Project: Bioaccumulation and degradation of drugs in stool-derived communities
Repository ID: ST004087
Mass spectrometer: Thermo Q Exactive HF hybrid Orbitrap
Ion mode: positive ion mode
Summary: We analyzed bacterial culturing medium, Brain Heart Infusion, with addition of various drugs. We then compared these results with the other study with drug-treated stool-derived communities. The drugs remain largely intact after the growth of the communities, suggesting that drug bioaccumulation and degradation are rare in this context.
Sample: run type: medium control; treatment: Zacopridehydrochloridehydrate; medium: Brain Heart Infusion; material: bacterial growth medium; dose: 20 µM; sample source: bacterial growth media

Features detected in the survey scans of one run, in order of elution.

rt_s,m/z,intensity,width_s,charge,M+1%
131,360.1950,2.8e6,7,1,21
131,282.1562,1.6e6,2,-,-
131,315.1917,1.4e6,2,-,-
131,399.2601,1.3e6,6,1,18
131,433.2449,1.1e6,3,1,22
131,602.3664,8.4e5,3,1,33
131,422.2399,7.8e5,2,-,-
131,413.2756,7.4e5,5,-,-
131,401.2760,7.3e5,3,-,-
131,170.0813,5.8e5,3,-,-
131,60.5460,5.7e5,2,-,-
131,253.1543,5.2e5,5,-,-
131,498.3287,4.9e5,3,-,-
131,616.3814,4.6e5,2,-,-
131,60.5469,4.5e5,2,-,-
131,339.1664,4.2e5,2,-,-
131,314.1492,3.8e5,4,-,-
132,229.0642,3.7e6,3,-,-
132,207.0878,3.4e6,2,-,-
132,303.1062,2.6e6,2,-,-
132,638.3872,2.1e6,2,1,41
132,305.1498,1.4e6,2,-,-
132,210.1601,1.1e6,2,-,-
132,225.1598,1.1e6,3,-,-
132,259.1654,1.1e6,2,-,-
132,321.1447,9.0e5,2,-,-
132,240.1229,7.7e5,4,-,-
132,419.1901,6.2e5,2,-,-
132,228.0689,5.8e5,2,-,-
132,349.1759,5.7e5,3,-,-
132,317.1709,3.9e5,3,-,-
132,436.2193,3.9e5,2,-,-
132,540.3394,3.6e5,2,-,-
132,213.1234,4.5e6,3,1,14
132,455.2617,4.1e6,2,1,20
132,115.0868,3.6e6,2,-,-
132,185.1285,2.7e6,3,1,10
132,153.0540,1.8e6,2,-,-
132,258.1087,1.7e6,2,-,-
132,376.1605,1.6e6,2,-,-
132,181.0972,1.6e6,3,-,-
132,378.1660,1.3e6,2,1,22
132,225.0872,1.3e6,2,-,-
132,461.3336,1.2e6,2,-,-
132,268.1041,1.2e6,2,-,-
132,346.2338,1.2e6,3,-,-
132,355.1613,9.9e5,2,-,-
132,414.2350,9.6e5,2,-,-
132,428.2507,9.5e5,2,-,-
132,526.2712,9.4e5,1,-,-
132,210.1107,8.9e5,2,-,-
132,182.0813,7.7e5,3,-,-
132,232.1676,7.5e5,5,-,-
132,170.0924,7.3e5,2,-,-
132,259.1290,7.3e5,3,-,-
132,99.3006,7.1e5,2,-,-
132,477.2711,6.8e5,3,1,30
132,70.0657,5.8e5,5,-,-
132,135.0303,5.8e5,2,-,-
132,618.3615,5.8e5,2,-,-
132,379.1975,5.7e5,2,-,-
132,172.9564,5.4e5,3,-,-
132,99.3027,5.3e5,2,-,-
132,62.0357,4.9e5,3,-,-
132,415.2192,4.7e5,5,-,-
132,519.2930,4.7e5,2,-,-
132,441.2457,4.6e5,2,-,-
132,314.2078,4.5e5,2,-,-
132,442.2660,4.4e5,2,-,-
132,373.2445,3.8e5,5,-,-
132,394.1769,3.6e5,3,-,-
132,243.1342,3.5e5,5,-,-
132,258.1449,3.2e5,5,-,-
132,304.1660,4.6e6,2,1,15
132,251.1140,3.1e6,2,-,-
132,239.1390,1.7e6,2,1,15
132,271.1652,1.5e6,2,-,-
132,240.1707,1.5e6,2,-,-
132,140.0819,1.4e6,2,-,-
132,88.0761,1.2e6,2,-,-
132,236.1758,1.2e6,2,-,-
132,335.1459,1.0e6,2,-,-
132,258.1337,1.0e6,3,-,-
132,358.2087,8.4e5,2,-,-
132,547.2980,8.0e5,2,-,-
132,351.2023,7.8e5,2,-,-
132,302.1711,7.3e5,3,-,-
132,441.2235,6.8e5,4,1,36
132,185.0922,6.7e5,2,-,-
132,232.1291,5.5e5,4,-,-
132,236.0588,5.0e5,4,-,-
132,250.1188,4.8e5,3,-,-
132,228.1345,4.6e5,2,-,-
132,145.1336,4.6e5,2,-,-
132,720.3821,4.5e5,2,-,-
132,190.1073,4.1e5,2,-,-
132,298.2279,3.9e5,2,-,-
133,404.1331,2.8e6,2,-,-
133,689.4349,2.5e6,4,1,44
133,358.1428,2.5e6,4,1,16
133,235.0748,1.9e6,3,-,-
133,604.3456,1.6e6,2,1,34
133,209.1286,1.6e6,6,-,-
133,429.2348,1.1e6,2,-,-
133,150.0584,6.9e5,16,-,-
133,123.0555,5.2e5,5,-,-
133,189.1234,5.1e5,5,-,-
133,318.1660,4.5e5,3,-,-
133,553.2990,3.8e5,4,-,-
133,273.1558,3.8e5,2,-,-
133,266.1139,3.7e5,3,-,-
133,188.1394,3.4e5,2,-,-
133,344.1817,2.5e6,2,1,16
133,345.2211,1.5e6,3,2,33
133,225.1235,1.2e6,5,-,-
133,203.1293,1.1e6,2,-,-
133,484.3129,7.6e5,2,-,-
133,199.1078,5.0e5,3,-,-
133,653.3397,4.8e5,3,1,37
133,265.6525,4.7e5,2,-,-
133,132.5722,4.4e5,3,-,-
133,132.5753,3.4e5,2,-,-
134,233.1034,2.0e6,2,-,-
134,419.2322,1.8e6,3,1,22
134,317.1820,1.0e6,3,-,-
134,162.0762,7.1e5,3,-,-
134,193.0972,6.5e5,2,-,-
134,219.0976,4.8e5,4,-,-
134,291.1341,3.6e5,2,-,-
134,343.1877,3.4e6,2,1,15
134,338.1823,2.6e6,2,1,17
134,329.1500,1.2e6,3,-,-
134,228.1231,7.3e5,2,-,-
134,226.1185,4.3e5,3,-,-
134,272.1240,4.0e5,2,-,-
134,136.0758,3.7e5,7,-,-
134,483.2877,3.4e5,3,-,-
134,713.0672,3.2e6,2,1,11
134,711.0701,2.6e6,3,1,11
134,63.5395,2.1e6,1,-,-
134,717.0614,1.5e6,3,-,-
134,709.0731,1.3e6,3,-,-
134,279.0986,9.7e5,4,-,-
134,474.2351,8.6e5,2,1,37
134,719.0585,5.5e5,2,-,-
134,446.0541,4.8e5,2,-,-
134,444.0568,4.1e5,2,-,-
134,707.0758,4.0e5,2,-,-
134,340.0476,4.0e5,2,-,-
134,531.7957,3.3e5,2,-,-
134,448.0509,3.2e5,2,-,-
135,132.0657,2.7e6,2,-,-
135,146.0812,1.6e6,3,-,-
135,229.0832,7.6e5,2,-,-
135,338.0503,6.1e5,2,-,-
135,334.1399,5.0e5,2,-,-
135,202.0824,2.6e6,2,-,-
135,160.1081,2.3e6,2,-,-
135,247.1080,2.1e6,2,-,-
135,375.1913,1.2e6,2,-,-
135,185.0557,9.3e5,2,-,-
135,264.1458,8.4e5,4,-,-
135,213.0868,4.9e5,2,-,-
136,273.1918,2.2e6,2,-,-
136,490.2763,1.4e6,4,-,-
136,159.1241,1.3e6,2,-,-
136,336.1920,1.2e6,4,-,-
136,157.1085,1.1e6,3,-,-
136,253.0302,9.4e5,2,-,-
136,235.1438,9.0e5,2,-,-
136,332.1274,7.8e5,2,-,-
136,257.1497,6.7e5,4,-,-
136,371.1928,5.9e5,3,-,-
136,368.2180,5.8e5,1,-,-
136,496.2763,5.5e5,3,-,-
136,63.7895,3.3e5,2,-,-
136,141.1023,3.7e6,2,-,-
136,216.0978,3.1e6,4,-,-
136,227.1391,3.1e6,2,-,-
136,196.0967,2.2e6,2,-,-
136,287.1716,2.1e6,2,-,-
136,167.0815,1.5e6,2,-,-
136,63.7903,1.4e6,1,-,-
136,84.9117,1.3e6,3,-,-
136,110.0716,1.2e6,2,-,-
136,199.0713,1.1e6,4,-,-
136,417.2167,7.1e5,4,-,-
136,427.2072,6.7e5,2,-,-
136,288.1556,6.0e5,3,-,-
136,223.1076,6.0e5,2,-,-
136,237.1346,5.5e5,2,-,-
136,321.1558,5.5e5,2,-,-
136,181.1083,5.0e5,1,-,-
136,260.1429,3.7e6,2,-,-
136,84.0812,2.5e6,2,-,-
136,182.9851,1.2e6,2,-,-
136,217.1179,1.1e6,2,-,-
136,601.3340,1.0e6,2,-,-
136,189.1134,8.0e5,2,-,-
136,213.1597,7.3e5,3,-,-
